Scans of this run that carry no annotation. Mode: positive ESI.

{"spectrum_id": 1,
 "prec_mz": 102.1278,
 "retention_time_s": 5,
 "mz": [102.125, 60.081, 60.045],
 "i": [63.0, 13.7, 100.0]}

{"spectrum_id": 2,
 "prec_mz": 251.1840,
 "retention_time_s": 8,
 "mz": [233.120, 205.087, 177.056, 177.050, 154.924, 149.058, 149.042, 149.021, 121.030, 59.048],
 "i": [15.8, 20.8, 24.2, 13.8, 5.2, 17.7, 7.6, 100.0, 34.6, 4.8]}

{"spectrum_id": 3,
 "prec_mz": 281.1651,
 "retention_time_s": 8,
 "mz": [281.166, 207.091, 206.089, 205.085, 151.028, 150.026, 149.023, 123.035, 122.030, 121.027],
 "i": [36.6, 23.2, 10.6, 4.4, 100.0, 84.6, 59.0, 2.9, 4.1, 2.9]}

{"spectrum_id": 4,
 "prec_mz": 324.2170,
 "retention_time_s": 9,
 "mz": [324.220, 307.257, 307.169, 289.210, 282.970, 279.158, 279.093, 263.909, 205.083, 149.022],
 "i": [100.0, 7.1, 7.1, 5.4, 5.6, 36.5, 10.9, 6.5, 20.9, 47.7]}

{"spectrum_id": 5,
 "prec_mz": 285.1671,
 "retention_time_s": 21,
 "mz": [267.175, 267.104, 201.119, 179.034, 177.038, 155.027, 142.081, 100.037, 88.061, 71.036],
 "i": [10.7, 7.5, 10.2, 100.0, 60.7, 7.6, 26.0, 7.6, 15.9, 18.3]}

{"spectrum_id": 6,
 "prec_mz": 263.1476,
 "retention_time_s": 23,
 "mz": [263.150, 202.974, 202.930, 188.822, 186.831, 132.077, 114.893, 112.895, 98.919, 90.054],
 "i": [9.1, 2.2, 2.9, 2.6, 2.1, 59.8, 62.7, 100.0, 4.0, 8.1]}

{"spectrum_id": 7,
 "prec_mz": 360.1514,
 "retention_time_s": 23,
 "mz": [360.149, 283.923, 277.865, 209.981, 207.987, 203.931, 201.933, 163.060, 114.892, 112.895],
 "i": [14.9, 9.1, 13.4, 12.9, 16.7, 48.5, 100.0, 8.9, 13.8, 11.3]}

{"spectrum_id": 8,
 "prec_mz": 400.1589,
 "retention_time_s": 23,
 "mz": [318.045, 317.923, 301.946, 301.907, 299.911, 219.948, 218.941, 203.931, 201.933, 136.939],
 "i": [7.0, 9.5, 11.5, 75.8, 23.5, 7.7, 7.3, 100.0, 67.5, 19.1]}

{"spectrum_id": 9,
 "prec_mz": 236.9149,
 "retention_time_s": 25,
 "mz": [236.915, 138.938, 136.940],
 "i": [37.5, 100.0, 59.0]}

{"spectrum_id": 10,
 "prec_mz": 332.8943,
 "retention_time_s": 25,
 "mz": [332.894, 234.917, 136.940],
 "i": [18.5, 44.6, 100.0]}

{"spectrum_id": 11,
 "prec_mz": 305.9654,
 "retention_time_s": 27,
 "mz": [305.966, 207.988, 165.968, 109.917],
 "i": [20.0, 100.0, 11.8, 7.4]}

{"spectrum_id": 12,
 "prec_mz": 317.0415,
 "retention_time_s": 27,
 "mz": [317.041, 234.917, 218.943, 136.940],
 "i": [20.6, 21.8, 48.9, 100.0]}

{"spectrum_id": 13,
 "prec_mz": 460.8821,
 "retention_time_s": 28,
 "mz": [460.883, 362.905, 332.898, 318.958, 265.022, 264.926, 234.916, 166.950, 136.941, 114.892],
 "i": [34.6, 100.0, 26.2, 6.8, 7.6, 35.9, 38.5, 74.7, 34.4, 7.3]}

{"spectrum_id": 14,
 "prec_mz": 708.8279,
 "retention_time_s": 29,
 "mz": [708.831, 610.853, 528.856, 512.871, 414.896, 332.894, 317.042, 316.920, 234.917, 218.942],
 "i": [89.8, 100.0, 17.4, 59.2, 49.6, 59.5, 24.1, 44.5, 47.0, 16.5]}

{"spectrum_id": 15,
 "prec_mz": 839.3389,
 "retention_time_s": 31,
 "mz": [839.342, 453.168, 425.137],
 "i": [13.0, 100.0, 52.0]}

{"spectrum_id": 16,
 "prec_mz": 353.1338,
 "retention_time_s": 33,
 "mz": [353.138, 335.221, 317.039, 271.129, 270.044, 265.123, 255.119, 136.944, 112.896, 96.927],
 "i": [100.0, 5.5, 10.0, 4.8, 2.9, 3.9, 4.1, 4.2, 9.4, 3.8]}

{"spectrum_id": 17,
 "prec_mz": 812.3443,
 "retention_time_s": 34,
 "mz": [454.169, 453.168, 426.139, 425.135],
 "i": [7.3, 5.7, 100.0, 98.6]}

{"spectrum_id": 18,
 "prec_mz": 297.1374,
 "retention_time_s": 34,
 "mz": [280.165, 279.233, 279.196, 279.119, 206.090, 205.085, 150.026, 149.023, 133.065, 105.073],
 "i": [40.0, 20.3, 11.6, 22.2, 28.1, 8.8, 84.5, 76.5, 100.0, 9.7]}

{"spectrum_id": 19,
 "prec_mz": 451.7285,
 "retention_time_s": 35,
 "mz": [354.094, 353.078, 201.934, 133.066, 112.900],
 "i": [21.8, 100.0, 9.9, 12.0, 32.0]}

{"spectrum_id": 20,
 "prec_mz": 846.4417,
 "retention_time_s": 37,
 "mz": [846.441, 432.238, 415.211, 397.201, 295.118, 281.139, 135.080, 119.086],
 "i": [22.5, 54.8, 100.0, 3.4, 3.2, 10.4, 4.3, 12.6]}

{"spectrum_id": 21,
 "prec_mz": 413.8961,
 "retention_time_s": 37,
 "mz": [119.088, 88.113, 69.035],
 "i": [43.1, 100.0, 6.0]}

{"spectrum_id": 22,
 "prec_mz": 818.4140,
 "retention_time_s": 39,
 "mz": [818.413, 432.235, 415.210, 404.207, 387.182, 281.137, 135.082, 119.084],
 "i": [46.2, 62.2, 100.0, 15.5, 27.7, 5.0, 2.2, 9.0]}

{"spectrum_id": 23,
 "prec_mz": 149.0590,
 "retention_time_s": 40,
 "mz": [149.060, 121.029, 105.034, 93.035, 80.027, 77.041, 65.041, 51.027, 50.021],
 "i": [100.0, 43.7, 59.1, 20.4, 2.2, 44.0, 36.8, 4.4, 1.3]}

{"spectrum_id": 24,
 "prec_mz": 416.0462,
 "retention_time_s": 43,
 "mz": [398.204, 282.140, 281.139, 136.083, 135.080, 133.065, 120.089, 119.086, 107.086, 91.055],
 "i": [2.7, 5.0, 3.1, 7.9, 14.0, 3.3, 59.6, 100.0, 3.4, 2.5]}

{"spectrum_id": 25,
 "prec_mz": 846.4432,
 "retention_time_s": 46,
 "mz": [846.442, 432.238, 415.211, 397.201, 281.138, 135.080, 119.086],
 "i": [17.2, 34.9, 100.0, 2.0, 7.1, 2.5, 8.9]}

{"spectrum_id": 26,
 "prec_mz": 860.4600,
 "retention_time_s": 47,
 "mz": [860.454, 473.264, 453.165, 446.251, 445.239, 445.098, 432.236, 429.225, 415.211, 119.086],
 "i": [70.8, 4.6, 3.7, 66.8, 4.0, 3.6, 15.5, 100.0, 34.4, 7.8]}

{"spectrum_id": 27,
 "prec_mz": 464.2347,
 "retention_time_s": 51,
 "mz": [447.203, 391.141, 353.186, 297.123, 239.147, 195.120, 165.030],
 "i": [100.0, 5.6, 12.2, 3.8, 2.6, 2.3, 3.6]}

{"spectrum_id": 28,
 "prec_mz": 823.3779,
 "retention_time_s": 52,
 "mz": [823.377, 455.166, 454.170, 453.165, 439.200, 438.199, 437.193, 409.261, 409.169, 407.179],
 "i": [100.0, 30.6, 15.9, 43.4, 9.4, 14.9, 83.8, 8.6, 54.4, 9.4]}

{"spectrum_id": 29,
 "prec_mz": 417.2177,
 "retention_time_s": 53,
 "mz": [417.216, 400.198, 344.134, 343.130, 283.143, 136.084, 135.080, 121.092, 120.088, 119.086],
 "i": [100.0, 29.9, 18.2, 5.3, 4.8, 5.2, 8.2, 10.9, 35.7, 52.0]}

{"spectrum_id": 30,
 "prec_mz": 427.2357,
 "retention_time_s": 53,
 "mz": [427.236, 410.327, 284.183, 262.983, 159.081, 121.101, 119.084, 115.078, 89.060, 59.062],
 "i": [100.0, 5.7, 1.7, 0.6, 1.1, 1.3, 3.1, 0.6, 0.8, 20.6]}

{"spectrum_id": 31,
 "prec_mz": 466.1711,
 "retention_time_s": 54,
 "mz": [466.175, 449.215, 449.147, 393.085, 337.024, 315.098, 133.063],
 "i": [40.9, 7.6, 88.8, 100.0, 35.5, 2.7, 2.4]}

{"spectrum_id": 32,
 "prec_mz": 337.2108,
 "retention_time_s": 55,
 "mz": [337.214, 319.286, 319.264, 319.216, 305.210, 295.239, 279.100, 187.113, 133.066, 59.062],
 "i": [100.0, 1.9, 1.9, 2.4, 3.2, 1.1, 3.1, 1.6, 2.5, 43.8]}

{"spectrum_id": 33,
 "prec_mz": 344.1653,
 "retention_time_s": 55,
 "mz": [327.246, 327.203, 327.079, 327.010, 309.206, 295.229, 164.078, 163.074, 106.039, 105.035],
 "i": [6.0, 6.4, 100.0, 12.2, 8.5, 13.6, 54.4, 58.9, 9.1, 14.8]}

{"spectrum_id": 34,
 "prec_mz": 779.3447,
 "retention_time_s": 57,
 "mz": [779.341, 437.191, 436.162, 381.107, 365.136],
 "i": [38.3, 100.0, 2.1, 9.9, 61.6]}

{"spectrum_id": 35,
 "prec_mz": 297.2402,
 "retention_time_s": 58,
 "mz": [297.239, 280.161, 279.233, 265.211, 206.090, 205.089, 150.026, 149.133, 149.023, 121.029],
 "i": [38.4, 50.9, 21.9, 8.7, 24.5, 13.5, 100.0, 3.4, 87.2, 3.8]}

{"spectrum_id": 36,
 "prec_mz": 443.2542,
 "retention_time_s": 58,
 "mz": [443.257, 398.219, 397.271, 383.165, 383.103, 360.973, 147.119, 119.086, 101.110, 59.063],
 "i": [100.0, 1.0, 1.0, 1.0, 1.3, 1.0, 3.1, 4.3, 1.7, 26.7]}

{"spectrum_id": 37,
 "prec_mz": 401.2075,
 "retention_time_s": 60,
 "mz": [401.207, 384.187, 341.090, 335.116, 303.139, 234.119, 133.066, 89.116, 88.113, 59.063],
 "i": [100.0, 2.7, 2.3, 1.9, 3.2, 1.6, 2.1, 12.5, 42.8, 61.2]}

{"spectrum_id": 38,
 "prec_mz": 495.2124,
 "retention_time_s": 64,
 "mz": [495.215, 478.366, 477.328, 477.309, 477.238, 312.272, 185.075, 184.072, 124.999, 104.107],
 "i": [100.0, 2.3, 7.4, 4.5, 2.7, 1.6, 18.7, 62.3, 2.9, 5.7]}

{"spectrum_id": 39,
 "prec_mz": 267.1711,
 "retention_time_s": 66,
 "mz": [267.172, 221.188, 211.112, 207.182, 155.045, 98.985, 57.070],
 "i": [63.5, 2.1, 33.8, 5.2, 29.6, 100.0, 2.8]}

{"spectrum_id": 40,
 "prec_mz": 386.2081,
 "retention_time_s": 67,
 "mz": [386.211, 369.188, 351.287, 333.271, 313.122, 219.139, 215.141, 201.130, 173.130, 159.080],
 "i": [71.7, 45.3, 10.6, 11.6, 100.0, 22.2, 35.3, 10.4, 15.4, 16.1]}

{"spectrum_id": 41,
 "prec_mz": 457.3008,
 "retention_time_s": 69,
 "mz": [457.300, 422.300, 399.254, 397.224, 337.206, 161.132, 157.140, 156.136, 88.117, 59.062],
 "i": [100.0, 2.2, 5.6, 2.2, 5.0, 8.2, 1.8, 2.5, 1.9, 16.4]}

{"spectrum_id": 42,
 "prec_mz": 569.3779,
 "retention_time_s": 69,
 "mz": [567.530, 551.333, 185.076, 184.072, 125.000, 86.097],
 "i": [3.2, 22.6, 42.8, 100.0, 5.7, 2.9]}

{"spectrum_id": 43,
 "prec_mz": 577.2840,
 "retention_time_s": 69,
 "mz": [577.289, 568.317, 560.393, 519.328, 518.306, 517.283, 503.198, 419.172, 184.072, 59.062],
 "i": [100.0, 3.1, 3.1, 15.0, 3.0, 3.0, 5.6, 4.0, 3.5, 5.6]}

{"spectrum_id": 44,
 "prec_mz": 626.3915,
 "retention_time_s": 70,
 "mz": [626.393, 568.340, 550.329, 184.073],
 "i": [17.4, 100.0, 3.9, 29.6]}

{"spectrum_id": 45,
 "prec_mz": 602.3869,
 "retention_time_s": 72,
 "mz": [602.391, 544.339, 526.330, 184.072],
 "i": [19.5, 100.0, 2.8, 29.0]}

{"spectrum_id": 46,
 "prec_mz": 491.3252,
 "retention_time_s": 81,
 "mz": [491.323, 433.127, 431.177, 375.113, 335.178, 271.206, 223.054, 184.072, 166.062, 59.061],
 "i": [100.0, 1.7, 31.5, 11.5, 2.0, 1.8, 3.5, 9.7, 2.1, 2.4]}

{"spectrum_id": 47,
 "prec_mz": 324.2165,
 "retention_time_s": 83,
 "mz": [307.270, 307.248, 307.172, 306.245, 279.165, 205.078, 149.021, 111.082, 95.080, 59.066],
 "i": [15.2, 18.3, 12.2, 12.2, 42.7, 29.9, 100.0, 7.3, 10.2, 8.0]}

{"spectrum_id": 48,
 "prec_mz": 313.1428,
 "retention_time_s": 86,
 "mz": [313.143, 295.233, 295.219, 281.248, 277.252, 249.186, 239.063, 205.088, 149.023, 91.055],
 "i": [64.8, 4.5, 6.0, 8.8, 10.2, 6.2, 11.8, 29.3, 100.0, 70.0]}

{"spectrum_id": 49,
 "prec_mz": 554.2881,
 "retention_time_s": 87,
 "mz": [554.283, 496.340, 413.266, 184.073],
 "i": [89.6, 37.3, 100.0, 13.9]}

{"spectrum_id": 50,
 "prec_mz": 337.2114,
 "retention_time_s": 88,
 "mz": [337.216, 319.290, 319.232, 319.170, 279.098, 187.114, 59.063],
 "i": [71.4, 3.7, 3.2, 2.3, 3.1, 2.1, 100.0]}

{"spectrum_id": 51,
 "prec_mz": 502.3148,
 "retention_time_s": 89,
 "mz": [485.348, 485.292, 484.279, 443.270, 361.273, 359.217, 359.199, 189.165, 165.093, 133.087],
 "i": [100.0, 45.7, 9.7, 25.9, 27.1, 14.9, 21.8, 14.0, 10.4, 12.4]}

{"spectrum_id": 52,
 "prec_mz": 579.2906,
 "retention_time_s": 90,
 "mz": [579.294, 301.141],
 "i": [26.0, 100.0]}

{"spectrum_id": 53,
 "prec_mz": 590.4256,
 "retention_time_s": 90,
 "mz": [590.425, 573.403, 531.244, 447.261, 407.259, 385.278, 291.234, 247.203, 177.113, 133.087],
 "i": [100.0, 26.8, 24.5, 4.5, 6.4, 2.9, 4.8, 3.0, 2.8, 2.5]}

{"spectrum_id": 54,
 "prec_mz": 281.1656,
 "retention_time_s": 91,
 "mz": [281.164, 207.090, 206.087, 205.082, 151.028, 150.026, 149.022, 123.031, 122.030, 121.028],
 "i": [37.9, 20.7, 10.2, 4.4, 100.0, 86.8, 64.6, 3.7, 3.8, 3.7]}

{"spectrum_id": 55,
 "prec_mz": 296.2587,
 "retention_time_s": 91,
 "mz": [296.258, 279.157, 205.085, 149.023, 121.028],
 "i": [2.7, 21.9, 19.6, 100.0, 3.0]}

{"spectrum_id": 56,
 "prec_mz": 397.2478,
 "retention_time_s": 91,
 "mz": [397.242, 379.311, 361.312, 296.185, 263.135, 207.099, 135.077, 133.094, 133.062, 59.063],
 "i": [100.0, 21.4, 15.0, 9.1, 8.6, 8.9, 9.7, 10.7, 16.1, 43.7]}

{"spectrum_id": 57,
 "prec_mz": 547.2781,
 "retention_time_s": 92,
 "mz": [547.277, 530.374, 529.372, 529.343, 518.312, 404.224, 185.077, 184.073, 119.085, 59.063],
 "i": [100.0, 12.4, 2.6, 5.1, 3.8, 5.6, 17.9, 72.9, 3.9, 11.2]}

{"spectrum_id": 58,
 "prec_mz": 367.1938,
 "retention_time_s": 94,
 "mz": [367.195, 350.301, 349.269, 335.252, 322.303, 280.097, 219.067, 119.019, 89.116, 88.112],
 "i": [100.0, 6.4, 2.0, 2.5, 2.1, 2.6, 2.0, 3.1, 12.1, 33.9]}

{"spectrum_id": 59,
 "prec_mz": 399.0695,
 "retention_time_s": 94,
 "mz": [338.965, 317.114, 299.163, 296.287, 256.970, 250.097, 199.079, 143.080, 85.027, 59.062],
 "i": [65.6, 100.0, 9.0, 29.2, 46.0, 24.8, 11.1, 12.5, 12.0, 21.8]}

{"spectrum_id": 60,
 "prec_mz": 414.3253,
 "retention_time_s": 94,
 "mz": [414.321, 397.293, 397.212, 379.318, 361.315, 294.175, 291.224, 271.151, 165.092, 121.063],
 "i": [100.0, 69.9, 8.3, 6.2, 6.4, 6.5, 7.5, 59.3, 6.7, 7.0]}

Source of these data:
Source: Mus musculus
This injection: method: positive mode; genotype: wild type; material: tibialis anterior skeletal muscle
Data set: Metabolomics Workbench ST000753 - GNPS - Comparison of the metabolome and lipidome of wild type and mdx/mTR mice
